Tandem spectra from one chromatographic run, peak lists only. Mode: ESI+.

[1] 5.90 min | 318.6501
strong (>30%): 282.032 264.022 238.042 256.053
medium (5-30%): 246.011 220.032 210.048 145.107 202.021 228.059 254.039 105.075 283.036 300.042

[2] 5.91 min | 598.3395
strong (>30%): 208.065 162.060 355.267 190.054
medium (5-30%): 356.270 180.106 209.068 163.063 191.057

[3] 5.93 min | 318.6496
strong (>30%): 282.032 264.022
medium (5-30%): 256.053 238.042 220.031 202.022 228.059 254.037 300.044 210.048 147.122 107.091 246.010 283.037

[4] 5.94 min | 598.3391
strong (>30%): 162.060 208.064 355.266 190.054
medium (5-30%): 356.269 209.068 163.062 191.057
weak (<5%): 245.157

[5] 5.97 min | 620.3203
strong (>30%): 230.046 620.319 413.269
medium (5-30%): 414.273 231.049 208.065
weak (<5%): 162.059

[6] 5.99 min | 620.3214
strong (>30%): 230.046 620.321
medium (5-30%): 413.268 231.050 414.268

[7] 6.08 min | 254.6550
strong (>30%): 225.137 93.075 109.107 130.052 217.079 107.092 170.083 177.089 105.075 95.091 203.062 81.076 150.068 147.122

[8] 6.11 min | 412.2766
strong (>30%): 357.281
medium (5-30%): 358.284 215.182 147.121 161.137 135.122 395.227 247.173 275.203 261.189 149.138 109.105 221.157 175.152

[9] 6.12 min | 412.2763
strong (>30%): 357.282
medium (5-30%): 358.284 135.121 215.184 147.122 161.137 109.107 107.090 395.228 149.137 247.172 261.189 275.205 163.152

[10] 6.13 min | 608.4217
strong (>30%): 357.282 449.260
medium (5-30%): 358.285 467.270 431.250 450.263 447.244 468.273
weak (<5%): 339.270 432.251 215.184

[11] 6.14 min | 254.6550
strong (>30%): 225.136 170.083 217.078 109.107 130.052 105.075 95.090 107.090 119.090 184.099 93.076 81.076 79.060 203.063

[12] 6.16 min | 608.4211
strong (>30%): 357.282 449.259
medium (5-30%): 358.285 467.269 431.250 450.263 447.244 468.272 432.250
weak (<5%): 465.253 339.270 247.174

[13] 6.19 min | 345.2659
strong (>30%): 277.219 121.106 135.121 259.208
medium (5-30%): 133.106 107.091 147.122 93.075 149.136 151.118 95.090 159.121 109.106 161.136

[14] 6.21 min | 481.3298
strong (>30%): 481.330
medium (5-30%): 306.283 397.272 437.266
weak (<5%): 307.283 313.217 398.277 450.268 149.100 432.253 479.283 191.109 266.039 438.267

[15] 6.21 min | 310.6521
strong (>30%): 266.037 248.026 238.042
medium (5-30%): 220.032 240.058 222.048 230.017 202.022 204.037 123.049 147.122 284.046 145.106 119.091

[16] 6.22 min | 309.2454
strong (>30%): 266.037 248.027 238.042
medium (5-30%): 220.031 123.049 240.059 222.048 230.016 202.021 267.039 145.107 204.037 284.047 105.075

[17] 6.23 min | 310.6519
strong (>30%): 266.037 248.026 238.042
medium (5-30%): 240.058 220.032 222.048 202.022 230.017 123.049 186.027 284.048 204.037 267.041 145.107

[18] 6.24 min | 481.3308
strong (>30%): 481.330
medium (5-30%): 306.282 397.274 437.266 266.036
weak (<5%): 307.285 355.265 450.263 149.102 398.276 147.122 479.276 158.100 429.234

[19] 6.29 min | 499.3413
strong (>30%): 499.341 497.317
medium (5-30%): 497.807 461.296
weak (<5%): 461.798 333.242 355.224 433.287 479.315

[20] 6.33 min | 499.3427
strong (>30%): 499.340 497.311
medium (5-30%): 497.805 461.798 461.292 333.247
weak (<5%): 135.123 457.235 479.314 121.106 462.297 357.279 315.197 433.285

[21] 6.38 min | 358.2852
strong (>30%): 133.107 215.183 135.121 147.121 161.137 149.137 247.172 119.091 95.091 121.107 107.090 175.154 109.107 358.284

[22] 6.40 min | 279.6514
strong (>30%): 184.078 104.113 95.091
medium (5-30%): 125.004 93.076 198.971 136.936 112.997 216.982 225.140 154.946 81.077 190.967 149.016

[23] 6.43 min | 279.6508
strong (>30%): 184.078 95.090 198.973 104.112 112.996 136.936
medium (5-30%): 154.945 131.005 216.983 225.133 180.961 172.957 162.952 109.108

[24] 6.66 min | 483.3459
strong (>30%): 483.346
medium (5-30%): 481.331
weak (<5%): 397.271 184.079 423.330 446.288 333.242 441.336 287.158 201.170

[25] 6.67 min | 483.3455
strong (>30%): 483.346
medium (5-30%): 481.332
weak (<5%): 446.290 333.242 480.283 308.300 339.293 95.090 397.270 463.280 149.101 480.323 465.340 105.076

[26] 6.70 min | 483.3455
strong (>30%): 483.345
medium (5-30%): 481.294 481.326
weak (<5%): 480.274 463.285 339.292 333.242 340.290 149.100 308.295 313.272 309.309 232.155 397.274

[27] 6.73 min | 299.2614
strong (>30%): 95.091 109.106 81.076 133.106 147.122 135.122 121.106 97.106 83.091 107.090 161.136 93.076
medium (5-30%): 119.091 105.075

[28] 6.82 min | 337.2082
strong (>30%): 337.208 123.049
medium (5-30%): 319.199 261.105 305.215 277.220
weak (<5%): 243.092 137.063 180.107 335.197 128.993 320.203 93.077 224.063

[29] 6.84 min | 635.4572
strong (>30%): 355.218 337.208
medium (5-30%): 356.221 338.212 373.229 635.457 261.104

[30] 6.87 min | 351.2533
strong (>30%): 351.253 349.239
medium (5-30%): 337.207 123.049 335.171 121.033
weak (<5%): 349.188 333.156 167.039 333.247 319.199 243.094 109.107 81.074

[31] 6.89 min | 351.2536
strong (>30%): 351.253 349.239 123.048
medium (5-30%): 337.207 335.198 121.035 243.094 202.129 214.076 95.091 109.107 197.043 333.244
weak (<5%): 79.061

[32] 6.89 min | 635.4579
strong (>30%): 355.218 337.208
medium (5-30%): 356.222 338.212 373.229 635.454
weak (<5%): 261.104 243.094

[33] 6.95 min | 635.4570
strong (>30%): 355.218 337.208
medium (5-30%): 356.222 338.211 635.454

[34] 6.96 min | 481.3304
strong (>30%): 481.330
medium (5-30%): 104.112 184.079 317.247
weak (<5%): 224.096 181.030 125.005 479.315 308.300 437.128 479.284 355.220 86.102 240.104

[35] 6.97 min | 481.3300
strong (>30%): 481.331
medium (5-30%): 184.077 317.249 104.113 479.319
weak (<5%): 224.096 125.006 187.042 337.209 343.220 355.217 81.076 145.103 181.032

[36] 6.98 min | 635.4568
strong (>30%): 355.219 337.208
medium (5-30%): 356.222 338.211 353.203 635.453
weak (<5%): 373.232

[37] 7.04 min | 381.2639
strong (>30%): 381.264
medium (5-30%): 337.208 353.203 355.218 338.212 319.201
weak (<5%): 261.103 356.219 147.120 335.194 354.209 351.185 255.213 371.212

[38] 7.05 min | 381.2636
strong (>30%): 381.264
medium (5-30%): 337.207 353.205 355.218
weak (<5%): 338.210 319.197 113.005 254.202 255.216 335.191 159.122 121.106 213.165 356.217

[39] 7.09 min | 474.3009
strong (>30%): 474.300 438.291
medium (5-30%): 438.798 131.075 439.296 230.120
weak (<5%): 259.139 201.099 165.095 194.113 149.102 189.134 389.253 288.164

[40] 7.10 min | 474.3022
strong (>30%): 474.300 438.291
medium (5-30%): 438.792 439.292 230.121 165.094
weak (<5%): 131.073 259.144 161.135 149.139 153.073 81.076 189.130 181.088

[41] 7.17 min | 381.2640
strong (>30%): 123.049
medium (5-30%): 381.266 361.276 353.204 124.052 137.062
weak (<5%): 337.208 149.066 120.070 339.222

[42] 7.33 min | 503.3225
strong (>30%): 503.323 467.313
medium (5-30%): 467.813 468.315 500.380 501.357
weak (<5%): 131.075 230.125 117.096 194.110 403.231 468.818 201.103 487.322

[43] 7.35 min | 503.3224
strong (>30%): 503.322 467.310
medium (5-30%): 467.813 501.358 131.076 500.382 468.311 501.314
weak (<5%): 468.806 103.081 109.108 477.335 487.322 403.235

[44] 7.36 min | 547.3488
strong (>30%): 547.346
weak (<5%): 518.346 511.840 375.199 117.098 545.346 184.077 523.331 505.330 518.857 103.046 511.335 491.290 545.282

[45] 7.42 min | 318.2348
strong (>30%): 141.132 81.077 123.122
medium (5-30%): 253.258 97.106 187.064 133.106 95.090 237.141 107.092 245.148 199.111

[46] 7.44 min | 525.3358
strong (>30%): 525.335
medium (5-30%): 184.077
weak (<5%): 523.330 522.319 389.217 496.330 496.830 505.307 447.254 104.113 341.307 489.327 331.176 185.081

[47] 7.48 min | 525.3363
strong (>30%): 525.335 184.079
medium (5-30%): 104.113 496.333
weak (<5%): 341.308 523.366 496.838 489.329 131.077 487.333 86.103 455.336 89.064 447.267

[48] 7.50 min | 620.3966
strong (>30%): 620.395
medium (5-30%): 321.245
weak (<5%): 584.892 322.244 117.096 131.075 584.392 357.248 585.386 591.404 175.135 591.899 617.372 233.182

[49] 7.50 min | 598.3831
strong (>30%): 598.383
weak (<5%): 562.371 562.873 299.262 175.138 131.074 569.380 157.126 99.087 233.178 419.231 208.065 563.375 477.270

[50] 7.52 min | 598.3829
strong (>30%): 598.382
weak (<5%): 117.095 562.882 175.139 477.268 361.190 131.075 562.367 419.230 569.884 87.049 569.373 299.262 563.378

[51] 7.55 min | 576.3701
strong (>30%): 576.370
weak (<5%): 433.243 175.136 540.356 375.199 547.371 103.045 117.095 540.865 491.287 547.874 549.330 157.127 548.370

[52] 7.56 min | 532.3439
strong (>30%): 532.343 496.331 496.833
medium (5-30%): 497.333 131.075
weak (<5%): 497.832 103.079 117.098 496.242 505.333

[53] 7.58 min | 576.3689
strong (>30%): 576.370
weak (<5%): 375.201 547.362 573.366 549.318 433.240 103.044 317.158 117.097 175.140 547.868 253.227 434.251 540.355

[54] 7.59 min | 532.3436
strong (>30%): 532.340 496.331
medium (5-30%): 496.834 131.075 497.332
weak (<5%): 497.842 189.113 530.343 313.204 530.389 103.081

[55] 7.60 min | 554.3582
strong (>30%): 554.356
weak (<5%): 525.860 525.350 117.097 518.346 518.850 117.061 331.172 390.230 447.262 313.200 389.223 526.350 142.945

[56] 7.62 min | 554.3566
strong (>30%): 554.355
weak (<5%): 525.354 389.214 525.854 518.347 117.098 505.298 447.252 175.137 331.211 331.180 389.252 233.175 313.203

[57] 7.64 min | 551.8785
strong (>30%): 525.354 447.259 117.060 525.853 389.217 518.348 175.137
medium (5-30%): 117.095 505.304 518.841 331.214 157.128 118.063 390.222

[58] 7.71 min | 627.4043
strong (>30%): 627.403
weak (<5%): 117.097 175.137 361.187 598.404 419.229 477.268 598.904 591.391 313.200 103.043 447.295 593.353 157.128

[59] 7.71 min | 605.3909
strong (>30%): 605.390
weak (<5%): 165.095 117.097 175.138 375.201 576.392 569.380 433.244 389.253 576.897 103.046 491.280 569.879 603.418

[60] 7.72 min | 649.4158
strong (>30%): 649.417 335.258
medium (5-30%): 336.261
weak (<5%): 647.442 175.138 117.096

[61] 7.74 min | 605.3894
strong (>30%): 605.390
weak (<5%): 117.095 576.391 175.138 433.243 549.326 375.207 214.050 603.415 313.205 576.889 491.286 602.386 131.076

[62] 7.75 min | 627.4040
strong (>30%): 627.402
medium (5-30%): 263.241 295.265
weak (<5%): 245.228 117.096 598.406 131.075 535.308 103.044 97.108 313.201 335.189 389.258 264.246

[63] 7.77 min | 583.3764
strong (>30%): 583.377
weak (<5%): 554.373 554.875 447.258 389.218 339.294 563.344 117.062 175.136 233.181 331.209 313.202 547.369 505.304

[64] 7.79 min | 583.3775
strong (>30%): 583.376
medium (5-30%): 554.374
weak (<5%): 117.097 505.304 554.873 389.222 117.059 563.344 146.066 99.086 447.252 145.092 547.868 233.176

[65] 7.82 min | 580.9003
strong (>30%): 554.373 117.096 554.877 389.216 447.262 117.060 505.295 233.179 577.380 175.136 131.075 563.361 339.292
medium (5-30%): 331.177

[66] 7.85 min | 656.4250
strong (>30%): 656.424
weak (<5%): 117.097 175.137 419.228 233.179 361.182 627.427 103.045 651.390 313.202 255.157 389.258 477.268 594.361

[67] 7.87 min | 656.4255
strong (>30%): 656.424
weak (<5%): 117.096 175.138 535.312 651.393 627.421 186.128 593.356 103.044 99.085 157.108 87.050 477.269 361.184

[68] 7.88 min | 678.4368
strong (>30%): 678.437
weak (<5%): 117.096 175.139 676.419 463.254 186.130 649.436 521.303 405.214 347.174 637.379 233.179 99.086 579.343

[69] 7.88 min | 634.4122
strong (>30%): 634.412
weak (<5%): 117.097 433.244 175.137 491.288 233.181 598.397 103.044 607.361 131.075 549.321 605.407 631.412 631.454

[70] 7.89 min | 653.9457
strong (>30%): 117.095 175.136 650.443 103.046 651.394 477.269 593.353 233.182 627.422 447.295
medium (5-30%): 535.310 389.255 419.227 361.185

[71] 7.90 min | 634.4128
strong (>30%): 634.412
weak (<5%): 605.406 117.096 433.243 175.138 157.107 491.284 549.322 447.295 375.201 607.369 313.204 103.044 605.916

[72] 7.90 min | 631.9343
strong (>30%): 117.096 175.137 605.411 103.044 491.287 157.128 375.200 433.242 233.181 549.330 317.161 157.109 607.371 605.913

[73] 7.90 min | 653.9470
strong (>30%): 650.437 650.937 117.097 175.138 103.044 593.351 651.392 627.424 361.187 157.109 233.180
medium (5-30%): 389.254 627.923 535.306

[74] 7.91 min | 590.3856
strong (>30%): 590.384 554.377
medium (5-30%): 554.878 131.076 555.381
weak (<5%): 117.096 563.379 331.233 555.880 505.339 587.388 461.272 588.546 327.184

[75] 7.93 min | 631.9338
strong (>30%): 628.421 628.923 175.139 433.244 117.095 605.411 549.327 605.907 115.080 331.213 607.366 103.044 491.295 629.426

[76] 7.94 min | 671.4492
strong (>30%): 671.446
medium (5-30%): 117.095 634.416 175.135 634.912
weak (<5%): 131.076 667.917 668.422 157.128 313.202 635.423 133.091 389.257 157.109

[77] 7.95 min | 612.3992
strong (>30%): 612.399
medium (5-30%): 583.397
weak (<5%): 117.096 389.253 583.902 447.261 175.138 331.207 389.220 117.059 157.128 584.404 447.298 255.160

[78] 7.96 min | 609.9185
strong (>30%): 583.393 117.097 583.896 175.140 117.059 233.175
medium (5-30%): 505.303 81.039 447.259 563.340 447.295 87.049 389.256 390.225

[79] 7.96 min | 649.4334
strong (>30%): 649.435
medium (5-30%): 647.436 612.901 646.406 117.096
weak (<5%): 612.397 175.139 157.125 521.343 645.906 333.238 535.309 477.273 579.363

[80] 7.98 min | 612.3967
strong (>30%): 612.398
medium (5-30%): 583.396
weak (<5%): 117.095 447.258 563.340 583.893 389.216 175.136 117.060 157.125 233.178 505.300 584.399 389.251

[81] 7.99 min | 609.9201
strong (>30%): 583.396 606.410 389.213 117.095 447.256 389.253 583.905 584.391 233.180 563.349 175.135 505.304
medium (5-30%): 117.059 313.199

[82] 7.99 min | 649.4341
strong (>30%): 649.430 647.441
medium (5-30%): 612.395 117.096 612.896 131.076 646.475 175.138 233.179 333.243 646.404 645.903
weak (<5%): 337.238

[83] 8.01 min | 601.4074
strong (>30%): 337.208
medium (5-30%): 319.195 447.256 338.211 325.213 355.217 505.300 598.375 117.062 563.350 389.216 320.205 599.399 117.095

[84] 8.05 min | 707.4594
strong (>30%): 707.458
medium (5-30%): 117.097 175.136
weak (<5%): 447.299 389.251 695.411 347.173 87.049 103.045 186.128 579.335 678.451 157.125 371.244

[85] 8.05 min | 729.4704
strong (>30%): 729.472
medium (5-30%): 117.096 175.138
weak (<5%): 157.108 157.126 389.251 447.289 333.154 133.092 233.176 87.050 186.130 449.236 391.197

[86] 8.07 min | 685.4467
strong (>30%): 685.446
medium (5-30%): 117.097
weak (<5%): 175.138 419.232 103.044 389.257 535.309 477.273 233.179 313.203 651.396 186.131 593.357 447.292

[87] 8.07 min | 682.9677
strong (>30%): 117.096 175.137 389.257 651.400 419.226 477.265 103.043 679.458 535.305 233.181 99.086
medium (5-30%): 656.447 157.110 361.189

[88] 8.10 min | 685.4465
strong (>30%): 685.446
weak (<5%): 419.228 389.255 117.095 175.137 651.396 361.188 535.307 477.269 447.296 313.202 103.046 186.127 593.355

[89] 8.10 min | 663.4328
strong (>30%): 663.432
weak (<5%): 103.045 117.097 175.136 549.331 661.458 433.242 447.295 389.254 313.205 375.200 233.179 607.365 491.285

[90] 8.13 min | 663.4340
strong (>30%): 663.432
weak (<5%): 433.244 117.095 549.334 375.199 634.426 175.137 103.043 661.460 389.253 233.178 313.199 492.293 607.366

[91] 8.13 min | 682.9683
strong (>30%): 679.455 679.955 117.096 175.136
medium (5-30%): 651.393 419.229 186.128 389.252 115.081 331.211 656.948 477.270 447.289 99.089

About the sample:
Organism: Mus musculus
MS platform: impact
Treatment: Trypanosoma cruzi infection (CL+Luc)
Time: day 64 post-infection
Material: feces
Method: LC-MS C18 positive ESI, maXis Impact
Health: Chagas disease (infected)
Extract: 50% methanol
Latitude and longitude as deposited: 32.84 N, 117.26 W
Infection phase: post
Keywords: Chagas, fecal, Trypanosoma cruzi
